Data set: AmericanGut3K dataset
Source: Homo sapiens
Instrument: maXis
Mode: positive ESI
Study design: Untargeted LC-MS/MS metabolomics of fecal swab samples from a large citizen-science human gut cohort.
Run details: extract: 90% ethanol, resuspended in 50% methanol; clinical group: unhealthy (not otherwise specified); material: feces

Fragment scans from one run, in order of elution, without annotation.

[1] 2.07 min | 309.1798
small peaks, ≤ 10 %:
76.0172 81.0328 89.0096 123.0076 137.0691 138.1010 144.0489 148.0730 160.0860 183.0398 202.1311 212.0895 213.0724 219.1049 225.0247 229.1026 232.0966 243.8526 252.0786 277.2097 280.0546 281.1195 292.1327 293.0899 307.1233 307.2088
mid-size peaks, 10–30 %:
84.0771 110.0608 130.0869 152.0566 199.0833 200.1250 201.1515 223.0300 229.1492
big peaks, > 30 %:
309.1812

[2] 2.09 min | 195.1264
small peaks, ≤ 10 %:
87.0976 125.0556 137.0556 147.1112 165.9815 176.0594 176.9533 177.0548 177.0833 183.0562 183.1387 190.0825 191.0230
mid-size peaks, 10–30 %:
99.0249 107.0690 135.0464 146.0248 162.0457 171.0476 171.0988 172.0780 177.1188 182.0801
big peaks, > 30 %:
89.0587 133.0860 195.1235

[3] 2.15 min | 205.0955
small peaks, ≤ 10 %:
83.0488 104.0729 105.8828 127.0950 132.0813 144.0815 144.0968 158.0852 160.0377 160.1011 178.0461 194.0442 199.0252 202.0414
mid-size peaks, 10–30 %:
118.0658 159.0930 189.0705 205.0967
big peaks, > 30 %:
146.0575 188.0703

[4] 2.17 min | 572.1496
small peaks, ≤ 10 %:
81.0343 86.0969 135.0699 153.0608 157.0992 178.0506 179.0709 209.1210 226.0420 240.1337 263.1546 290.0302 305.0575 315.1050 323.0548 324.0640 337.9991 347.2210 351.0235 368.0046 380.9171 402.1203 403.0963 410.1707 411.2089 412.1232 436.0347 438.0253 447.1234 487.5417 503.8600 522.1833 570.1982 572.1429
mid-size peaks, 10–30 %:
483.0674
big peaks, > 30 %:
152.0570

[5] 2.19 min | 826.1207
small peaks, ≤ 10 %:
206.0990 351.9570 540.0038
mid-size peaks, 10–30 %:
188.0699 205.0966 623.0317
big peaks, > 30 %:
622.0282

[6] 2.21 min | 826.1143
small peaks, ≤ 10 %:
146.0601 189.0715 206.0987 477.9883 540.0108
mid-size peaks, 10–30 %:
188.0686 205.0962 623.0284
big peaks, > 30 %:
622.0281

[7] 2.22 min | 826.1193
small peaks, ≤ 10 %:
206.1066 540.0037 624.0335
mid-size peaks, 10–30 %:
188.0701 205.0971 623.0292
big peaks, > 30 %:
622.0270

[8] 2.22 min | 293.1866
small peaks, ≤ 10 %:
84.0944 95.0562 96.0466 100.1139 110.0614 113.0584 114.9511 117.0738 134.0597 149.0740 161.0191 167.0835 175.0888 178.0937 181.0228 182.1239 185.1074 193.0689 196.0949 198.1587 200.1260 207.1118 223.1309 236.1306 251.1019 270.0173 275.0190 276.1371 284.0698
mid-size peaks, 10–30 %:
84.0799 94.0651 130.0121 130.0876 161.1032 291.1523
big peaks, > 30 %:
293.1870

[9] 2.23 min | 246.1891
small peaks, ≤ 10 %:
96.0834 97.0634 209.1640
mid-size peaks, 10–30 %:
115.0937 132.1006 227.1769 229.1644
big peaks, > 30 %:
114.0907 228.1580 246.1885

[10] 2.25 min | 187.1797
small peaks, ≤ 10 %:
82.0635 97.9682 114.9676 140.0709 140.9881 152.0408 163.9421 169.0775 175.0844 177.1411
mid-size peaks, 10–30 %:
86.0942 109.0638 118.0649 144.0684 170.0580 170.1577
big peaks, > 30 %:
146.0603 187.1781

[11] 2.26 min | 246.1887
small peaks, ≤ 10 %:
96.0814 115.0749 115.0932 228.0690
mid-size peaks, 10–30 %:
227.1753 229.1647
big peaks, > 30 %:
114.0912 132.1010 228.1593 246.1890

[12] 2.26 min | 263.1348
small peaks, ≤ 10 %:
86.0960
big peaks, > 30 %:
261.1320 263.1354
